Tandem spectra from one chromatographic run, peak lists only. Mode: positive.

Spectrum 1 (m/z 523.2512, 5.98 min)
strong (>30%): 123.0422 165.1225 177.0485 205.1471 231.0038 232.0377 250.9371 288.9187 325.3907 359.1330 365.1397 368.2033 379.1100 396.8714 402.1302 417.1178 428.8363 449.4841 450.2692 461.1733 461.2421 464.8868 470.3497 481.7526 498.9884 520.2647 521.2535 521.3170

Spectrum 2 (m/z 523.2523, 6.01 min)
strong (>30%): 231.0035 520.2631
medium (5-30%): 98.9757 110.9478 121.1004 175.1019 188.0995 193.9750 205.1193 302.9876 331.0238 332.0186 334.9771 343.2045 397.9182 405.8217 410.8407 411.8458 435.2144 443.1472 448.8860 470.3102 472.3582 493.4327 505.0298 520.4555 521.2566 521.3195

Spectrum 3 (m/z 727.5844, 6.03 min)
strong (>30%): 97.0645 136.0565 183.0624 184.1032 203.0686 226.9498 246.1085 253.0221 258.1223 325.6671 348.1225 399.2577 406.8974 416.2037 437.1768 515.0761 523.1839 526.8366 558.8469 562.5275 565.7513 612.6061 627.7074 713.4904 721.8450 724.3389 725.4216 725.8342

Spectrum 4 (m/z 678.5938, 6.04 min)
strong (>30%): 135.0555 154.1010 165.0943 167.0795 177.0908 199.0950 199.1371 216.1076 237.0178 247.1994 257.1256 265.1594 291.2380 292.2297 344.1273 347.1762 364.8810 374.1737 383.9849 391.2809 404.1561 438.1594 451.4482 547.7567 579.3471 589.6003 589.8227 661.4516

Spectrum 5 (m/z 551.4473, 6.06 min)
strong (>30%): 109.0591 209.0885 213.1602 215.0735 235.1254 263.1349 265.1080 269.1316 295.1839 303.1355 338.1765 349.1375 358.2364 365.1325 369.0448 395.0264 425.2043 439.0104 464.9318 467.8803 469.8455 485.1446 486.0831 488.8690 489.2519 503.1902 508.2611 548.2760

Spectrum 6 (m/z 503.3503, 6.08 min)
strong (>30%): 240.9923 364.1656 366.1637 501.1829
medium (5-30%): 131.0841 141.9840 149.0928 162.0909 173.1303 175.1131 196.0100 209.0178 211.0111 216.0672 268.0010 268.2444 269.0085 311.2984 365.1734 367.1855 368.1815 395.2285 403.1693 408.2001 458.1723 466.5127 470.3032 501.3033

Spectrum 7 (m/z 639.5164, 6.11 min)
strong (>30%): 121.1007 142.0551 161.1320 169.0795 183.0923 193.0813 200.1021 243.1135 243.8163 264.1141 286.0845 301.1407 327.2355 335.1274 338.8991 345.1588 359.2240 364.9311 396.8283 487.7916 504.1908 553.2953 554.3101 557.7240 568.3162 595.2836 596.8354 637.4492

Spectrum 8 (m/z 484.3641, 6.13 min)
strong (>30%): 115.0522 136.9704 139.1146 152.1063 210.9052 217.0478 220.0341 226.0379 252.1113 260.1471 294.1006 300.9077 327.8942 337.1484 342.1808 356.9751 365.1434 383.1547 387.2444 403.2084 406.1351 406.4600 423.4583 436.2619 436.7609 445.2199 450.2835 482.3015

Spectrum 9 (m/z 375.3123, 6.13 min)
strong (>30%): 68.9405 139.0768 149.1313 166.0470 173.0697 177.0273 213.1570 214.9098 247.9039 248.1610 261.1914 262.0381 281.9117 287.1150 288.1411 301.1494 305.1517 307.1191 315.1299 327.1594 336.8378 338.6520 354.3215 355.0711 355.2174 373.2473 373.3713

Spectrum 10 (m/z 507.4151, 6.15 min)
strong (>30%): 127.0738 330.8049 381.3110 382.3127 427.7072
medium (5-30%): 137.0937 146.0581 149.0971 169.0117 210.1109 235.1827 250.2148 265.9764 268.2370 271.2442 292.1886 300.1035 312.1442 366.1840 371.1497 377.2092 400.2450 428.0201 433.0581 484.2451 487.1531 487.3112 505.8129

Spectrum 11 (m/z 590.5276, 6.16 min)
strong (>30%): 177.1065 212.1612 395.8288 427.9048 509.2791 544.8535 573.3958 574.3918
medium (5-30%): 93.0691 156.9102 158.0986 165.0890 169.0821 187.1372 214.1807 219.1667 223.0494 243.1324 247.2050 259.1142 287.1551 335.2650 416.0774 443.2101 447.2963 521.1595 532.2357 575.4203

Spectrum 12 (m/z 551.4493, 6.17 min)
strong (>30%): 155.0680 173.0747 188.0780 191.0947 263.1213 270.9951 279.1579 287.1483 301.1282 304.1300 308.1624 331.1748 341.6577 343.0976 372.2892 387.4475 391.1308 419.9184 425.2134 465.2413 468.2962 478.9558 488.3529 491.4232 495.2425 548.2769 548.9678 549.2775

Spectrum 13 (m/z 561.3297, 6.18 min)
strong (>30%): 205.1187 245.1144 359.1760 365.0174 454.7944 461.8074
medium (5-30%): 169.0997 181.0080 183.0083 214.9153 234.0852 249.1743 277.1000 280.0964 290.9244 297.0976 300.1999 303.1382 313.0766 319.2268 357.1062 370.2415 407.1940 429.1324 524.1032 544.3192 558.3524 559.2742

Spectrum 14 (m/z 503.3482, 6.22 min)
strong (>30%): 364.1611
medium (5-30%): 64.8823 127.0366 127.0747 171.0608 178.1120 196.0205 205.1325 240.9879 258.0932 262.0377 268.0089 268.2186 275.8921 281.1065 295.0771 364.0978 365.1638 365.1920 365.9039 366.1624 381.3153 393.1859 421.2157 447.7550 474.3586 501.1852 501.2308

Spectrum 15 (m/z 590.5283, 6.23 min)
strong (>30%): 229.1180 420.4528 447.2539 513.4822 559.6275 573.3991
medium (5-30%): 105.0741 121.0631 123.1148 133.0850 149.0995 172.0603 186.0932 188.1131 211.1362 215.0875 263.1310 278.2143 315.1859 375.2481 391.8824 482.4728 496.8249 506.7756 537.2889 540.7867 569.2828 574.3992

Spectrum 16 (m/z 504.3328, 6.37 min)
strong (>30%): 127.0736 254.2091 381.3084 382.3122
medium (5-30%): 47.0382 118.0776 171.0584 195.0635 202.0745 236.1997 243.1143 258.1097 259.1147 270.9989 297.1188 319.3151 322.1821 335.3015 354.3167 360.2164 363.2989 375.2570 379.0947 388.0596 398.4670 401.6822 410.8052 422.8322

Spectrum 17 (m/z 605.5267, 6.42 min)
strong (>30%): 145.1003 148.9639 169.0121 173.1380 177.0805 187.1105 249.1624 263.1220 264.1302 284.9377 285.1090 290.1551 302.0277 304.8983 307.0254 319.1068 375.2513 404.0126 425.8704 452.8199 462.0353 505.2504 533.8268 534.2592 537.7288 558.8337 561.8252 603.0823

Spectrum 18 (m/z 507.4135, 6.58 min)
strong (>30%): 288.9257 381.3123 505.2120
medium (5-30%): 95.0496 123.0576 127.0682 146.1160 172.0083 234.1069 253.0734 268.1266 317.1926 335.2147 335.3158 344.8071 350.0934 363.2216 363.3089 381.1899 382.3166 393.0782 397.1013 403.8921 433.2036 463.9619 466.8987 487.8260 505.3371

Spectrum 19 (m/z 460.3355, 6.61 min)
strong (>30%): 135.0413 161.1010 180.9917 181.1631 201.0425 201.1667 209.1165 212.0769 219.0928 220.0985 227.1759 246.0361 246.2672 266.1481 283.7955 299.1316 306.8638 330.8986 332.1560 358.0956 365.1996 384.1868 389.4593 400.6937 419.1271 424.2726 435.2928 436.9511

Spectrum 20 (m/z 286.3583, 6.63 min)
strong (>30%): 247.1330 284.2950
medium (5-30%): 105.0638 165.1066 181.1577 190.0889 192.8703 194.1078 215.0317 216.1071 216.9241 220.9270 228.8888 229.1539 235.1335 237.1183 241.9233 252.9202 260.9720 262.8401 264.9384 268.2967 269.2023 275.0858 284.2348 284.3383

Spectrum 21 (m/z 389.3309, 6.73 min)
strong (>30%): 121.0609 134.0994 160.0318 198.0989 230.0406 294.3628 319.8955 331.1920 339.7032 362.6673 387.2545
medium (5-30%): 106.9655 148.8808 151.0573 181.1551 215.9814 223.0671 235.0818 261.2162 269.1013 278.2042 313.9715 320.9001 343.3961 350.8181 351.7107 356.6848 359.2039

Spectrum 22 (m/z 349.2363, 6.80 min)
strong (>30%): 107.9640 117.0651 121.0958 125.0945 149.1284 169.1227 172.1122 182.1501 199.0663 204.0789 206.0968 209.1486 210.0268 213.1563 219.1722 231.1980 269.0553 270.3300 273.1383 282.9030 301.1415 306.2838 333.2774 334.2824 334.3139 335.3044 347.1754 347.2495

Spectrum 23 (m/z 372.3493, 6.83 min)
strong (>30%): 152.1993 170.0118 175.0781 182.1154 208.0244 217.1237 220.9439 233.0753 240.9432 257.0327 284.0606 297.2004 311.1216 320.9001 328.0774 331.1740 335.1736 343.1823 346.9161 351.2369 356.2903

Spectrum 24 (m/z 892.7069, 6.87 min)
strong (>30%): 133.1003 173.0606 188.8662 226.9439 251.1277 255.0188 354.1017 390.2838 392.2669 457.7549 462.2497 527.1916 537.2213 565.3925 586.3823 619.7504 653.3679 656.2986 667.3784 673.7999 692.4791 737.3922 739.7178 761.0118 779.4820 805.7823 806.4774 833.7082

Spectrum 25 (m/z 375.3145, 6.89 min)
strong (>30%): 135.0521 147.0498 158.9626 173.0526 176.8962 180.8274 219.2007 225.9734 253.2482 263.9208 278.1760 291.7412 295.1983 295.9100 298.9097 307.1397 315.0426 315.1733 330.6833 335.1461 335.9226 341.0488 343.1691 357.2130 358.2858 366.2672 372.2884 373.2781

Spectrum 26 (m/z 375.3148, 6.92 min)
strong (>30%): 101.0091 122.0610 122.1071 133.0959 139.1137 154.9660 164.0618 173.1289 177.1321 179.0790 189.0880 192.7702 192.9526 233.0530 235.1785 247.9024 252.8908 265.1351 266.0173 268.1314 281.1453 294.2353 307.2184 308.0073 351.1869 371.0980 372.2912 373.2815

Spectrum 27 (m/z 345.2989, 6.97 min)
strong (>30%): 123.1163 189.1561 210.0143 277.8243 301.2196 302.1806 314.1496 328.2521 343.2192
medium (5-30%): 90.0691 114.9403 164.0335 165.0726 175.1456 240.0005 240.2318 246.9566 250.9982 255.0726 260.9354 280.9566 283.2578 284.9284 289.2413 302.8868 303.1051 342.2960 343.1287

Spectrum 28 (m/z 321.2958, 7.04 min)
strong (>30%): 280.1711 289.1751
medium (5-30%): 64.0272 107.0990 125.0386 137.0954 154.1199 174.0861 175.9951 180.0312 185.0851 223.1377 225.7795 238.1177 239.1322 262.1777 266.1820 268.1870 271.1668 272.1632 272.8253 275.1577 280.1186 281.1768 282.1776 299.0206 301.2169 303.7437

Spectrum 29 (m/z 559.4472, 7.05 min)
strong (>30%): 107.0454 144.9963 220.9254 222.7722 273.1804 337.2014 351.8850 355.2343 361.1630 361.2386 363.1893 388.8968 389.0852 404.1779 408.7682 442.6972 449.2374 473.1526 503.2895 504.7953 509.1330 557.2961

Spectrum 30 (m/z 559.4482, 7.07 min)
strong (>30%): 107.0802 127.0742 133.0638 220.9372 244.1255 263.2300 280.1919 282.9001 309.1192 331.1547 333.2296 335.0923 355.2267 373.2368 377.1883 446.2427 494.3286 496.0779 497.1113 502.1739 504.2141 507.7149 528.1732 529.6882 535.1437 538.2606 540.4329 543.3517

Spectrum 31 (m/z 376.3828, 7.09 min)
strong (>30%): 88.0521 144.1037 179.0710 194.8677 211.0571 231.0944 234.1359 245.1681 264.8986 294.2046 303.1610 309.1820 332.6628 337.2016 355.2152 356.2212 374.2953 374.3409

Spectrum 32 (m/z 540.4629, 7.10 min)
strong (>30%): 416.2762
medium (5-30%): 417.2778

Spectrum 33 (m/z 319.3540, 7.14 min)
strong (>30%): 191.1048 262.8650 271.1680 280.1722 298.1784 298.6900
medium (5-30%): 119.0845 127.0741 180.0738 217.0728 218.0621 242.0648 242.1330 251.1468 268.3367 271.1216 277.9873 279.1499 281.1744 289.0589 289.1850 294.7065 301.2269 301.2856 312.1953 314.1994 317.2040 317.2761

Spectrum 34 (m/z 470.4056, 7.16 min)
strong (>30%): 107.0826 139.0436 151.9634 291.1952 298.1750 304.6674 315.1604 335.6686 337.6807 340.1612 342.2309 361.7499 373.2020 375.7176 393.8187 405.2167 408.3946 420.3211 424.1612 425.0060 438.7787 446.2559 449.2164 450.7531 452.2332 458.4421 463.1072 467.8304

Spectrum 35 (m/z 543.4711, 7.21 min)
strong (>30%): 373.1969 416.2752 541.3116
medium (5-30%): 345.2004 417.2805
weak (<5%): 181.1615 219.0964 257.2997 263.1280 290.2068 291.2171 301.1738 316.1883 343.1472 347.2076 374.2001 375.2039 387.2238 398.1943 398.2539 418.2907 428.6689 429.3137 483.2798 498.4900 523.3020 528.4794 540.3309

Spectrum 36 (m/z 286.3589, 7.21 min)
strong (>30%): 130.0710 147.1152 157.1040 184.0563 189.0579 220.9608 226.9532 273.9703 284.2901 284.3279
medium (5-30%): 105.0798 152.0563 181.1585 181.8757 199.0377 220.9344 225.1249 231.1520 268.1315 273.1079 279.1433

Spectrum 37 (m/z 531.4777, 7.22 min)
strong (>30%): 148.0461 178.9992 189.0443 215.8110 239.0953 248.1094 262.0848 269.1394 286.0655 295.1618 302.0255 305.1290 308.9477 316.9395 360.7998 366.1346 407.3529 424.1933 478.5139 485.1673 491.6770 499.2433 517.4020 524.9305 525.4139 528.7997 529.1995 529.3595

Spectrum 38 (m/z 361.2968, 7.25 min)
strong (>30%): 235.1262 274.1882
medium (5-30%): 158.9597 169.0831 173.0884 179.0990 180.1165 189.1232 204.1405 210.0979 219.1299 223.1258 226.9489 233.1480 236.1368 249.1570 265.1995 267.1412 273.1719 275.1592 275.1966 300.9191 303.2263 306.1754 333.1343 340.1416 341.6813 343.2199

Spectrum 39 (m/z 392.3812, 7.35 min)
strong (>30%): 221.1739 236.1599 250.1764 290.2083 374.3024
medium (5-30%): 121.0956 150.0846 152.0629 164.1034 178.1198 192.1332 209.1477 220.1660 222.1770 234.1400 237.1640 238.1754 249.2031 251.1808 262.1710 262.2099 264.1919 277.1934 291.2133 304.2226 375.3021 377.3162 390.2804

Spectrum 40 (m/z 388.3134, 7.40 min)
strong (>30%): 214.1741 221.1721 222.1815 236.1578 242.2094 243.2147 251.1092 262.1728 276.1161 374.2988
medium (5-30%): 123.0592 148.1116 164.1053 165.0756 171.1367 198.1936 203.0988 236.2054 244.0758 249.2080 250.1703 306.1766 306.9781 329.6824 331.0244 354.9718 365.2062 386.1974

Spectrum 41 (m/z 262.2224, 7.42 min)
strong (>30%): 100.1123 119.0935 123.1167 127.0770 134.0852 135.0780 148.1141 154.1324 160.1246 163.1126 177.1272 178.0926 180.0688 180.9432 184.0242 197.0187 208.0985 212.1344 216.9824 231.0978 231.1432 239.1022 242.1427 251.1189 260.2905

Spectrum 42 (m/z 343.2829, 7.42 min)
strong (>30%): 111.0796 137.0956 143.0927 147.1154 163.0796 182.1069 184.8918 206.1022 215.1054 223.1706 225.1253 255.0957 265.0740 277.1721 277.2019 297.1242 302.2058 312.1783 324.2451 324.3705 330.1593 341.1419 341.1870 341.2683

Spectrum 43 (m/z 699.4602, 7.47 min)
strong (>30%): 226.9513 233.0839 343.2253 374.2975 561.2450 621.3057 622.3131 624.9059 649.2922 650.3144 681.3326 682.3302
medium (5-30%): 224.1529 277.2683 295.2234 326.1509 371.1678 381.2972 408.3031 441.2000 454.8315 563.2525 592.2590 600.3118 621.7854 633.1168 656.0152 678.2574

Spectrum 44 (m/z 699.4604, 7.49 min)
strong (>30%): 521.2484 561.2563 621.3050 649.2966 681.3306 682.3331
medium (5-30%): 323.2102 374.2956 385.8301 392.3087 408.3058 409.3241 424.8869 481.2307 519.2325 522.2563 563.2381 576.2711 577.2708 587.6037 591.2555 620.3220 622.3104 650.3041 652.2823 659.7004 677.4073 697.3147

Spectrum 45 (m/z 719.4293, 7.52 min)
strong (>30%): 135.0824 147.0693 237.1236 250.0598 262.1707 293.1336 297.0310 301.0818 316.1816 333.2002 374.3000 392.3161 408.3092 411.2180 453.2655 515.1994 522.5992 551.5047 574.2167 652.8519 674.2621 674.3026 675.2663 675.2980 678.5357 697.8897 702.3131 717.4520

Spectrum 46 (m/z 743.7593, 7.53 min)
strong (>30%): 374.3030 375.3059
medium (5-30%): 135.0569 144.0821 240.1303 255.1333 262.1266 262.1862 297.1716 341.1265 344.1917 353.2898 375.2115 376.1026 389.2497 390.2744 392.2278 392.3066 408.3153 409.1864 413.2101 465.1642 470.9771 496.7648 536.8158 608.8152 672.8915 687.3827

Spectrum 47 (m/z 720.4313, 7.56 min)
strong (>30%): 374.2995
medium (5-30%): 158.9553 191.0195 208.0063 210.9819 226.9530 230.1212 233.1532 267.7958 275.1640 361.0265 374.4024 375.3062 377.1686 391.2627 392.3105 393.1506 400.9909 408.3069 422.1133 427.0426 448.8063 523.2808 559.1966 620.2811 664.2872 675.2891 717.4208

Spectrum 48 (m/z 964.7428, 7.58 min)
strong (>30%): 150.0652 199.1079 286.1530 297.1786 374.2793 405.0664 493.2668 497.1643 515.7554 522.8076 551.1591 597.7289 636.2994 638.1934 650.0278 685.3755 696.3345 766.5568 777.1396 784.3244 791.7046 796.8649 811.7147 851.4927 852.4875 905.9074 908.1971 960.5843

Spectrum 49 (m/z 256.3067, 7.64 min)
strong (>30%): 58.9318 95.0783 99.1180 102.0838 125.1033 128.1062 131.9551 139.1164 139.9792 156.8823 159.1575 159.9811 165.1601 172.8857 188.9844 191.9425 195.9101 213.1241 213.8569 213.9206 215.9312 218.1478 223.0666 227.9681 229.2168 231.1221 236.2025 254.1766

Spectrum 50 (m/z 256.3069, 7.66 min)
strong (>30%): 45.0194 71.0448 113.0686 117.1080 122.1360 130.1212 144.0132 150.1313 154.1325 170.1853 172.0885 175.1383 175.9980 185.9081 187.1164 191.1547 203.1670 203.9195 209.2572 215.1832 216.9238 223.7478 243.1348 250.8635 254.2509

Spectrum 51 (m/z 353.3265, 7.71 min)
strong (>30%): 288.9143 335.2947 336.3006
medium (5-30%): 130.9992 142.1599 157.0222 165.1711 173.1033 193.1552 194.1560 195.1380 198.0513 205.0639 210.1539 218.9191 223.1425 224.2012 233.0843 233.2362 285.1617 286.2685 291.1482 307.3138 310.2199 317.2348 323.6654 328.1024 338.3453

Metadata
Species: Cyanobacteria
MS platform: maXis
Preparation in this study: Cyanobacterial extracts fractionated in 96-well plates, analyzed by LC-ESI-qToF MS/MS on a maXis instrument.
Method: LC-ESI-qToF MS/MS, maXis
Study: Cyanobacteria
MassIVE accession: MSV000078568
